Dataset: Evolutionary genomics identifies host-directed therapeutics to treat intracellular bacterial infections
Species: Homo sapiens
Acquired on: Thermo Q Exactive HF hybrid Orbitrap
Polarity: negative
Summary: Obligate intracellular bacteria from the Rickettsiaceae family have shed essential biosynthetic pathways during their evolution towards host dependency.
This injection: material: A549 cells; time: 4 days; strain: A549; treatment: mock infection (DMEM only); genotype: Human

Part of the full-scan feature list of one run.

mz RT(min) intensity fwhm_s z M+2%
151.0399 1.28 2.3e5 2 - -
209.0041 1.28 2.3e5 2 - -
259.0011 1.28 2.2e5 16 - -
165.1284 1.28 1.9e5 2 - -
637.3607 1.28 1.5e5 2 - -
201.1132 1.28 1.5e5 2 - -
223.0200 1.28 1.2e5 3 - -
241.1446 1.28 1.1e5 4 - -
200.9980 1.28 1.0e5 13 - -
379.1561 1.29 8.0e5 2 - -
417.2104 1.29 4.7e5 2 - -
353.2335 1.29 3.8e5 2 - -
77.7926 1.29 2.6e5 2 - -
215.9595 1.29 2.1e5 2 - -
457.0991 1.29 2.1e5 2 - -
77.7940 1.29 2.1e5 2 - -
75.0088 1.29 1.8e5 15 - -
269.1394 1.29 1.8e5 3 - -
128.0352 1.29 1.7e5 16 - -
623.3452 1.29 1.6e5 2 - -
339.8379 1.29 1.6e5 4 - -
137.0243 1.29 1.2e5 2 - -
180.9891 1.29 1.1e5 2 - -
115.0400 1.30 3.9e5 7 - -
301.1655 1.30 1.3e5 3 - -
275.8241 1.30 9.9e5 4 - -
277.8212 1.30 3.5e5 3 - -
193.8155 1.30 1.7e5 7 - -
264.9343 1.31 9.2e5 2 - -
351.8434 1.31 9.1e5 3 - -
367.9065 1.31 5.6e5 3 - -
62.2405 1.31 5.4e5 2 - -
248.0401 1.31 3.2e5 4 - -
152.9780 1.32 1.2e6 2 - -
112.6479 1.32 1.1e6 2 - -
158.9910 1.32 1.1e6 2 - -
393.8942 1.32 9.8e5 1 - -
258.9157 1.32 9.4e5 3 - -
452.8493 1.32 8.9e5 2 - -
318.8715 1.32 8.5e5 3 - -
326.9032 1.32 7.9e5 2 - -
309.9010 1.32 7.4e5 2 - -
398.8871 1.32 6.4e5 1 - -
532.8662 1.32 4.9e5 2 - -
353.8404 1.32 4.9e5 3 - -
212.9107 1.32 4.8e5 2 - -
62.2414 1.32 3.6e5 2 - -
429.8596 1.32 3.5e5 2 - -
411.1458 1.32 3.5e5 2 - -
333.8385 1.32 3.3e5 4 - -
666.8410 1.32 3.1e5 2 - -
447.1437 1.33 1.3e6 2 - -
183.0116 1.33 3.3e5 2 - -
293.1430 1.34 1.3e6 2 - -
273.8271 1.34 1.1e6 4 - -
240.8552 1.34 9.9e5 4 - -
433.1279 1.34 6.6e5 3 - -
233.1547 1.34 3.5e5 54 - -
335.8353 1.34 2.9e5 4 - -
176.9980 1.34 3.8e5 2 - -
170.9440 1.34 3.7e5 4 - -
116.9285 1.35 3.1e5 3 - -
207.8368 1.35 1.8e5 2 - -
205.8398 1.35 1.6e5 2 - -
182.8965 1.35 1.5e5 2 - -
104.9538 1.35 1.2e5 2 - -
113.0607 1.36 4.8e5 2 - -
309.1529 1.36 3.3e5 3 - -
194.9885 1.36 2.4e5 3 - -
228.1605 1.36 9.4e5 2 - -
227.0926 1.36 2.4e5 3 - -
185.1183 1.36 2.2e5 2 - -
295.1372 1.36 2.1e5 2 - -
99.0451 1.36 1.8e5 2 - -
127.0400 1.36 1.6e5 2 - -
431.2289 1.37 1.1e6 2 - -
196.0108 1.37 9.8e5 2 - -
125.0971 1.37 8.6e5 2 - -
215.0926 1.37 7.5e5 2 - -
201.8021 1.37 7.0e5 2 - -
115.0035 1.37 6.5e5 1 - -
301.0907 1.37 4.9e5 1 - -
179.0351 1.37 4.1e5 2 - -
193.8154 1.37 3.9e5 2 - -
223.0742 1.37 3.5e5 1 - -
601.3235 1.37 3.5e5 2 - -
257.1395 1.37 3.5e5 2 - -
276.9927 1.37 2.4e5 2 - -
169.0871 1.37 1.8e5 3 - -
327.1813 1.37 1.2e5 2 - -
345.1561 1.37 1.2e5 2 - -
181.9918 1.38 1.2e6 2 - -
185.0819 1.38 7.8e5 2 - -
143.0713 1.38 7.5e5 2 - -
214.1449 1.38 6.3e5 2 - -
229.1082 1.38 5.7e5 2 - -
243.1238 1.38 5.4e5 2 - -
125.0243 1.38 5.4e5 2 - -
85.0295 1.38 5.3e5 1 - -
199.0976 1.38 5.0e5 2 - -
201.0769 1.38 4.5e5 2 - -
138.0560 1.38 4.4e5 1 - -
164.0353 1.38 3.3e5 2 - -
169.0666 1.38 2.8e5 1 - -
417.2134 1.38 2.8e5 2 - -
139.0070 1.38 2.8e5 2 - -
273.1347 1.38 2.7e5 3 - -
183.0333 1.38 2.6e5 1 - -
112.9992 1.38 2.5e5 2 - -
111.0816 1.38 2.2e5 2 - -
200.1293 1.38 2.0e5 2 - -
231.1602 1.38 2.0e5 2 - -
96.9601 1.38 1.9e5 2 - -
241.1083 1.38 1.9e5 2 - -
259.1188 1.38 1.9e5 2 - -
259.1123 1.38 1.8e5 2 - -
287.1504 1.38 1.8e5 2 - -
257.1033 1.38 1.7e5 2 - -
255.1239 1.38 1.7e5 3 - -
191.0137 1.38 1.7e5 2 - -
213.0781 1.38 1.6e5 10 - -
269.1396 1.38 1.6e5 3 - -
91.0202 1.38 1.6e5 4 - -
273.1709 1.38 1.4e5 2 - -
211.0976 1.38 1.4e5 2 - -
165.0557 1.38 1.3e5 2 - -
341.1792 1.38 1.3e5 2 - -
273.0982 1.38 1.3e5 3 - -
254.9899 1.38 1.2e5 2 - -
165.0193 1.38 1.2e5 2 - -
289.1294 1.38 1.2e5 2 - -
271.1188 1.38 1.2e5 2 - -
336.9931 1.38 9.9e4 3 - -
349.0132 1.38 9.8e4 3 - -
144.9918 1.39 1.2e6 2 - -
279.0809 1.39 8.9e5 2 1 -
127.0012 1.39 8.1e5 2 - -
115.0764 1.39 7.7e5 2 - -
145.0506 1.39 7.2e5 2 - -
247.1188 1.39 6.8e5 1 - -
241.1447 1.39 6.5e5 2 - -
124.9913 1.39 6.2e5 2 - -
333.1126 1.39 5.8e5 2 - -
321.0916 1.39 5.8e5 2 - -
369.2285 1.39 5.4e5 2 - -
159.0074 1.39 5.4e5 2 - -
227.1290 1.39 4.8e5 2 - -
167.9794 1.39 4.4e5 1 - -
229.1446 1.39 4.1e5 2 - -
249.1530 1.39 4.1e5 2 - -
185.0278 1.39 3.9e5 1 - -
388.2530 1.39 3.8e5 2 - -
390.2688 1.39 3.7e5 2 - -
328.2317 1.39 3.7e5 2 1 -
197.0491 1.39 3.6e5 2 - -
269.1314 1.39 3.5e5 2 - -
353.2337 1.39 3.5e5 2 - -
141.0168 1.39 2.8e5 2 - -
371.0597 1.39 2.7e5 1 - -
259.1557 1.39 2.7e5 2 - -
233.1031 1.39 2.6e5 2 - -
332.1463 1.39 2.5e5 2 - -
203.1288 1.39 2.4e5 2 - -
213.1132 1.39 2.3e5 3 - -
225.0077 1.39 2.2e5 2 - -
245.1396 1.39 2.1e5 2 - -
155.0714 1.39 2.0e5 2 - -
142.9960 1.39 1.9e5 2 - -
157.0870 1.39 1.9e5 3 - -
286.1845 1.39 1.8e5 2 - -
71.0138 1.39 1.7e5 2 - -
341.1608 1.39 1.7e5 2 - -
513.0189 1.39 1.6e5 2 - -
747.5190 1.39 1.6e5 1 - -
325.1662 1.39 1.5e5 2 - -
491.1927 1.39 1.5e5 2 - -
417.0003 1.39 1.5e5 2 - -
199.0611 1.39 1.5e5 2 - -
243.0873 1.39 1.5e5 2 - -
286.1408 1.39 1.5e5 1 - -
283.1551 1.39 1.4e5 3 - -
275.1502 1.39 1.4e5 2 - -
287.1140 1.39 1.4e5 2 - -
245.1034 1.39 1.4e5 2 - -
297.1707 1.39 1.4e5 2 - -
431.2146 1.39 1.3e5 1 - -
289.0237 1.39 1.3e5 2 - -
197.0820 1.39 1.3e5 2 - -
371.2445 1.39 1.3e5 1 - -
217.1446 1.39 1.3e5 2 - -
285.1709 1.39 1.3e5 2 - -
259.0826 1.39 1.2e5 2 - -
79.9573 1.39 1.2e5 2 - -
449.0069 1.39 1.2e5 1 - -
239.1289 1.39 1.2e5 2 - -
285.1347 1.39 1.2e5 2 - -
463.0225 1.39 1.1e5 2 - -
287.1869 1.39 1.1e5 2 - -
314.2163 1.39 1.0e5 2 - -
258.1534 1.39 6.2e5 2 - -
244.1377 1.39 6.1e5 2 - -
180.0336 1.39 5.9e5 2 - -
172.0980 1.39 4.8e5 3 - -
502.2524 1.39 4.0e5 2 - -
95.0251 1.39 3.9e5 2 - -
201.0880 1.39 2.0e5 3 - -
277.1226 1.40 1.8e5 2 - -
363.8760 1.40 1.4e5 15 - -
277.1042 1.40 1.3e5 2 - -
776.5457 1.41 1.0e6 5 1 19
804.5769 1.41 5.8e5 5 1 12
802.5616 1.41 5.4e5 3 1 -
774.5303 1.41 3.0e5 5 - -
750.5295 1.41 2.0e5 4 1 16
748.5148 1.41 2.0e5 4 1 -
762.5660 1.41 1.2e5 3 - -
147.0643 1.41 2.4e5 2 - -
447.1349 1.41 1.9e5 2 - -
98.9068 1.42 1.2e5 3 - -
136.8629 1.44 9.1e5 3 - -
84.9512 1.44 7.9e5 3 - -
98.0248 1.44 2.8e5 4 - -
192.9287 1.44 2.7e5 15 - -
113.0073 1.44 2.4e5 2 - -
138.8601 1.44 1.4e5 2 - -
112.9815 1.44 1.1e5 7 - -
112.9809 1.44 1.1e5 4 - -
68.9958 1.45 1.0e6 4 - -
94.9950 1.45 9.0e5 2 - -
146.9234 1.45 1.6e5 15 - -
336.8588 1.45 1.4e5 10 - -
112.9902 1.45 1.1e5 10 - -
170.8708 1.46 5.9e5 11 - -
180.8996 1.46 5.3e5 18 - -
172.8678 1.46 3.7e5 10 - -
126.8809 1.46 3.1e5 2 - -
112.9638 1.46 2.6e5 3 - -
188.9331 1.46 2.4e5 21 - -
136.9097 1.46 2.3e5 19 - -
140.9860 1.46 2.2e5 23 - -
113.0084 1.46 1.7e5 4 - -
240.9109 1.46 1.3e5 11 - -
273.0169 1.46 1.2e5 10 - -
194.9242 1.46 1.2e5 12 - -
232.9313 1.46 2.8e5 22 1 -
128.8780 1.46 1.9e5 9 - -
182.8965 1.46 1.7e5 18 - -
155.0350 1.46 1.1e5 5 - -
339.8384 1.46 1.1e5 7 - -
189.9316 1.47 1.5e5 12 - -
87.9254 1.47 1.1e5 16 - -
258.9159 1.48 2.5e5 18 - -
191.9321 1.48 1.2e5 12 - -
112.9645 1.49 1.4e5 2 - -
206.9517 1.50 1.1e5 7 - -
242.9285 1.50 1.4e5 4 - -
158.8467 1.51 3.3e5 16 - -
185.0430 1.51 2.8e5 6 - -
216.9804 1.51 1.2e5 6 - -
83.0364 1.52 2.2e5 4 - -
241.9206 1.54 1.3e5 7 - -
159.0663 1.54 1.1e6 6 1 -
97.0659 1.54 7.1e5 5 1 -
134.0472 1.54 3.6e5 24 - -
101.0244 1.54 3.4e5 10 - -
221.9029 1.54 3.1e5 16 - -
161.8424 1.54 1.3e5 17 - -
283.9311 1.54 1.1e5 4 - -
116.9285 1.55 8.4e5 5 - -
299.9192 1.55 2.4e5 16 - -
215.8685 1.57 2.8e5 10 - -
209.8338 1.57 1.9e5 10 - -
116.9285 1.57 8.5e5 11 - -
207.8367 1.57 7.1e5 9 - -
92.9280 1.57 3.3e5 13 - -
299.8662 1.57 1.6e5 12 - -
256.8221 1.57 1.4e5 16 - -
258.8190 1.57 1.3e5 15 1 40
267.8480 1.57 1.3e5 10 - -
205.8397 1.58 6.9e5 9 - -
259.8162 1.58 6.8e5 14 - -
173.9261 1.58 2.4e5 11 - -
143.0349 1.58 2.3e5 4 - -
94.9251 1.58 2.2e5 12 - -
219.8454 1.58 1.9e5 11 - -
265.8510 1.58 1.7e5 12 - -
217.8655 1.58 1.7e5 10 - -
297.8692 1.58 1.6e5 16 - -
99.0452 1.58 1.4e5 3 - -
315.8333 1.58 1.3e5 9 - -
253.8269 1.58 1.2e5 12 - -
223.9000 1.58 1.1e5 14 - -
261.8924 1.58 1.1e5 13 - -
61.9883 1.59 1.2e6 6 - -
129.0557 1.59 8.6e5 5 - -
83.0251 1.59 2.4e5 11 - -
163.8973 1.59 1.9e5 8 - -
221.8425 1.59 1.2e5 11 - -
102.9568 1.62 4.2e5 17 - -
84.9512 1.64 5.2e5 3 - -
121.0295 1.64 9.4e5 7 1 -
325.8612 1.64 1.7e5 5 - -
327.8581 1.64 1.3e5 6 - -
222.9780 1.64 1.1e5 4 - -
201.0769 1.64 1.0e5 9 - -
90.9873 1.65 2.4e5 5 - -
235.9262 1.66 3.0e5 18 - -
93.0458 1.66 2.8e5 13 - -
61.9883 1.67 1.2e6 2 - -
84.9512 1.67 9.2e5 2 - -
145.0506 1.67 2.7e5 11 - -
104.9538 1.67 1.3e5 18 - -
130.0590 1.67 1.0e5 15 - -
181.0481 1.68 2.6e5 3 - -
140.9127 1.68 1.1e5 8 - -
289.0396 1.69 2.4e5 5 1 37
215.0926 1.69 1.4e5 5 - -
245.1030 1.69 1.4e5 8 - -
209.0456 1.69 8.7e5 12 1 -
267.0577 1.69 5.0e5 6 1 46
197.0932 1.69 4.6e5 6 - -
299.0684 1.69 3.2e5 6 1 -
185.0931 1.69 1.0e5 7 - -
84.9512 1.70 1.1e6 6 - -
187.0612 1.71 2.5e5 8 - -
331.0059 1.71 1.3e5 6 - -
129.0193 1.71 6.4e5 9 - -
171.0274 1.71 1.9e5 3 - -
171.0663 1.73 1.7e5 7 - -
119.9469 1.74 3.2e5 4 - -
166.0509 1.74 2.5e5 30 1 -
316.0583 1.74 1.6e5 4 - -
167.9317 1.75 3.0e5 6 - -
169.9288 1.75 1.1e5 6 - -
121.9440 1.75 1.0e5 4 - -
115.0036 1.76 5.1e5 11 1 -
191.8551 1.76 3.9e5 5 - -
90.9874 1.76 2.2e5 4 - -
141.8679 1.76 3.5e5 7 - -
185.8656 1.76 2.6e5 5 - -
143.8650 1.76 2.2e5 8 - -
197.8898 1.77 1.3e5 7 - -
91.0195 1.78 2.4e5 5 - -
91.0051 1.78 2.3e5 4 - -
207.9186 1.79 6.6e5 28 - -
103.9199 1.80 3.0e5 2 - -
229.9014 1.80 1.0e5 7 - -
214.8196 1.80 1.3e5 3 - -
249.9969 1.80 1.0e5 7 - -
216.8832 1.82 1.3e5 26 - -
170.8840 1.83 3.1e5 23 - -
212.8846 1.84 7.9e5 28 - -
122.8939 1.84 5.0e5 12 - -
186.8976 1.84 2.6e5 23 - -
249.9217 1.84 2.3e5 32 - -
193.9106 1.84 1.7e5 13 - -
220.8344 1.84 1.5e5 7 - -
202.9290 1.84 1.3e5 10 - -
333.8996 1.84 1.0e5 22 - -
252.9163 1.84 1.0e5 10 - -
168.8869 1.85 1.0e6 28 - -
129.9757 1.85 4.6e5 28 - -
60.4751 1.85 3.5e5 29 - -
282.8410 1.85 3.1e5 32 - -
246.8950 1.85 1.3e5 8 - -
246.9275 1.85 1.3e5 10 - -
424.0915 1.85 1.1e5 10 - -
209.9490 1.85 1.0e5 10 - -
103.9200 1.85 5.8e5 6 - -
163.9287 1.85 1.6e5 25 - -
249.8920 1.85 1.4e5 5 - -
213.9166 1.86 3.3e5 8 - -
60.4761 1.86 2.6e5 29 - -
379.8656 1.86 2.1e5 31 1 -
226.9091 1.86 2.0e5 13 - -
204.9319 1.86 1.7e5 5 - -
509.0689 1.86 1.5e5 10 - -
234.8557 1.86 1.5e5 26 - -
224.9087 1.87 8.2e5 25 - -
247.8923 1.87 4.3e5 27 - -
298.8072 1.87 1.8e5 43 - -
616.2390 1.87 1.3e5 10 - -
206.8596 1.87 1.0e5 5 - -
91.0053 1.87 1.7e5 5 - -
241.9648 1.89 3.2e5 7 - -
149.9127 1.89 2.6e5 29 - -
91.0191 1.89 2.1e5 5 - -
214.9357 1.89 1.4e5 8 - -
146.9976 1.89 1.3e5 6 - -
254.1358 1.91 1.6e5 9 - -
91.0064 1.95 1.7e5 5 - -
103.9200 1.96 4.6e5 8 - -
90.9876 1.96 2.4e5 8 - -
247.9173 1.96 1.0e5 8 - -
233.8784 1.98 9.7e4 5 - -
201.0767 1.99 6.0e5 3 1 -
122.8939 1.99 3.9e5 21 - -
264.0725 1.99 1.7e5 4 - -
214.8225 1.99 1.3e5 9 - -
207.0122 1.99 9.9e4 9 - -
